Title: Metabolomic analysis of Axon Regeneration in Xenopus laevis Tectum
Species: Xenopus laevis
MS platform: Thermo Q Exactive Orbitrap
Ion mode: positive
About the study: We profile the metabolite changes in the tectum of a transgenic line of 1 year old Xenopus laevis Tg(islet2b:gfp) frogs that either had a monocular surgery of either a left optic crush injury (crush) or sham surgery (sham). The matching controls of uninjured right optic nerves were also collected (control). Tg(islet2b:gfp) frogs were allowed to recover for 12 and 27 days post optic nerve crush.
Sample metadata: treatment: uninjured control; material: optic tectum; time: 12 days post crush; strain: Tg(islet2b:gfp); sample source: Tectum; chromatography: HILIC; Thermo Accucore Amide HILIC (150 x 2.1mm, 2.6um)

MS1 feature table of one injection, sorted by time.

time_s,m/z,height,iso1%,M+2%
866,104.1094,1.5e5,-,-
866,81.0452,1.5e5,-,-
866,123.0790,1.4e5,-,-
866,104.1100,1.4e5,-,-
866,119.1179,1.3e5,-,-
866,106.1114,1.3e5,-,-
866,108.0809,1.2e5,-,-
866,153.1383,1.2e5,-,-
866,312.2888,1.2e5,-,-
866,101.1076,1.1e5,-,-
866,94.0655,1.1e5,-,-
866,104.1114,1.1e5,-,-
866,104.1034,1.0e5,-,-
866,348.3250,9.7e4,-,-
866,277.1041,9.5e4,-,-
866,437.2346,9.0e4,-,-
866,581.3646,8.1e4,-,-
866,476.3054,7.7e4,-,-
866,104.1125,7.2e4,-,-
866,160.1329,6.8e4,-,-
866,74.0718,6.6e4,-,-
866,108.0576,6.5e4,-,-
866,279.0832,6.4e4,-,-
866,90.0917,6.0e4,-,-
866,106.0653,5.5e4,-,-
866,106.0864,5.4e4,-,-
866,71.0736,5.0e4,-,-
866,90.9770,4.3e4,-,-
866,356.3148,4.3e4,-,-
866,138.1218,3.9e4,-,-
866,173.0781,3.6e4,-,-
871,79.9902,2.2e5,-,-
875,88.1125,3.9e5,-,-
875,83.0608,2.3e5,-,-
875,79.9902,1.7e5,-,-
875,132.1017,1.5e5,-,-
875,155.1442,1.1e5,-,-
875,261.1302,1.1e5,-,-
875,87.1002,1.1e5,-,-
875,75.1003,8.9e4,-,-
875,409.1823,7.6e4,-,-
875,95.0607,5.2e4,-,-
875,305.3024,3.6e4,-,-
875,541.2607,3.5e4,-,-
876,144.9818,2.6e5,-,-
876,167.1539,2.5e5,16,9
876,196.2055,1.2e5,-,-
876,146.9800,1.0e5,-,-
876,256.1747,9.4e4,-,-
876,100.1123,7.6e4,-,-
876,114.1278,4.1e4,-,-
876,789.3202,3.3e4,-,-
881,155.1442,5.3e5,-,-
881,217.1042,5.0e5,9,-
881,263.0883,5.0e5,18,-
881,305.1563,4.7e5,12,-
881,300.3253,4.7e5,21,-
881,116.1071,4.7e5,8,-
881,261.1302,4.6e5,9,-
881,256.2992,4.5e5,19,-
881,102.1280,3.8e5,7,-
881,313.1977,3.8e5,15,-
881,353.1444,3.7e5,21,-
881,360.3615,3.7e5,23,-
881,324.1503,3.7e5,21,-
881,365.1564,3.3e5,16,-
881,409.1825,3.3e5,13,-
881,215.1250,3.1e5,-,-
881,205.1907,2.8e5,11,-
881,453.2085,2.8e5,22,-
881,296.2941,2.7e5,18,-
881,139.1227,2.6e5,8,-
881,349.1824,2.6e5,12,-
881,321.1302,2.5e5,14,-
881,346.3096,2.5e5,27,-
881,79.9902,2.5e5,-,-
881,118.0863,2.4e5,-,-
881,119.1179,2.3e5,-,-
881,114.1108,2.3e5,-,-
881,153.1383,2.2e5,-,-
881,342.3358,2.1e5,26,-
881,130.1589,2.1e5,-,-
881,393.2085,2.0e5,12,-
881,277.1134,2.0e5,21,-
881,497.2346,1.8e5,22,-
881,150.1275,1.7e5,-,-
881,277.1042,1.7e5,-,-
881,388.2531,1.7e5,19,-
881,193.1332,1.7e5,-,-
881,226.9510,1.7e5,-,-
881,141.1384,1.6e5,-,-
881,344.2270,1.6e5,-,-
881,597.3385,1.6e5,30,-
881,255.1561,1.6e5,-,-
881,331.2082,1.6e5,15,-
881,196.2056,1.6e5,23,-
881,300.2009,1.5e5,13,-
881,641.3647,1.5e5,33,-
881,240.1799,1.5e5,-,-
881,541.2607,1.5e5,-,-
881,532.3830,1.5e5,17,-
881,553.3124,1.4e5,36,-
881,620.4353,1.4e5,38,-
881,432.2793,1.3e5,20,-
881,576.4090,1.3e5,38,-
881,308.2423,1.3e5,-,-
881,389.1767,1.3e5,20,-
881,330.3147,1.3e5,24,-
881,312.2889,1.3e5,26,-
881,493.3123,1.2e5,29,-
881,160.1329,1.2e5,-,-
881,97.0763,1.2e5,-,-
881,318.2784,1.2e5,-,-
881,127.1229,1.2e5,-,-
881,296.2424,1.1e5,-,-
881,437.2347,1.1e5,19,-
881,202.1797,1.1e5,-,-
881,136.1119,1.1e5,-,-
881,280.2993,1.1e5,-,-
881,233.0781,1.1e5,-,-
881,270.2785,1.1e5,-,-
881,100.1124,1.1e5,-,-
881,336.2735,1.1e5,23,-
881,585.2869,1.1e5,22,-
881,337.1456,1.1e5,28,-
881,391.1924,1.1e5,29,-
881,348.3252,1.0e5,-,-
881,182.1900,1.0e5,-,-
881,685.3907,1.0e5,38,-
881,173.0781,1.0e5,-,-
881,148.1329,1.0e5,-,-
881,122.0964,9.9e4,-,-
881,256.1748,9.8e4,-,-
881,371.0914,9.6e4,18,-
881,314.3045,9.6e4,-,-
881,221.1855,9.5e4,-,-
881,302.2835,9.1e4,-,-
881,664.4615,9.1e4,28,-
881,476.3055,8.8e4,29,-
881,129.1385,8.7e4,-,-
881,114.1278,8.7e4,-,-
881,158.1537,8.6e4,-,-
881,193.1809,8.4e4,-,-
881,156.0418,8.3e4,-,-
881,537.3384,8.3e4,38,-
881,318.2914,8.3e4,-,-
881,481.2607,8.3e4,24,-
881,140.0679,8.1e4,-,-
881,708.4876,8.1e4,43,-
881,488.3569,7.8e4,24,-
881,251.1847,7.6e4,-,-
881,120.0808,7.6e4,-,-
881,629.3131,7.6e4,32,-
881,581.3645,7.5e4,34,-
881,117.1023,7.4e4,-,-
881,328.2321,7.3e4,-,-
881,729.4169,7.1e4,47,-
881,195.1224,7.1e4,-,-
881,520.3317,7.1e4,-,-
881,188.1641,7.1e4,-,-
881,81.0452,7.0e4,-,-
881,250.2007,7.0e4,-,-
881,242.9249,6.9e4,-,-
881,108.0810,6.8e4,-,-
881,509.2862,6.8e4,-,-
881,174.1486,6.7e4,-,-
881,212.1488,6.6e4,-,-
881,374.3408,6.5e4,-,-
881,144.1381,6.5e4,-,-
881,126.1277,6.5e4,-,-
881,254.2836,6.4e4,-,-
881,449.2862,6.1e4,34,-
881,356.3150,6.1e4,-,-
881,172.1693,6.0e4,-,-
881,158.9638,5.9e4,-,-
881,243.1828,5.9e4,-,-
881,222.1695,5.8e4,-,-
881,387.0861,5.8e4,-,-
881,123.0791,5.7e4,-,-
881,135.0148,5.7e4,-,-
881,141.1020,5.7e4,-,-
881,169.1332,5.7e4,-,-
881,673.3396,5.6e4,-,-
881,271.1509,5.5e4,-,-
881,294.9383,5.5e4,-,-
881,303.1406,5.5e4,-,-
881,228.2681,5.4e4,-,-
881,207.2063,5.3e4,-,-
881,162.1274,5.3e4,-,-
881,525.2870,5.3e4,-,-
881,625.3907,5.3e4,43,-
881,347.1668,5.2e4,-,-
881,289.1404,5.0e4,-,-
881,186.1849,5.0e4,-,-
881,268.2112,5.0e4,-,-
881,329.1716,4.9e4,-,-
881,233.2007,4.9e4,-,-
881,342.1009,4.8e4,-,-
881,169.1696,4.7e4,-,-
881,479.0945,4.7e4,-,-
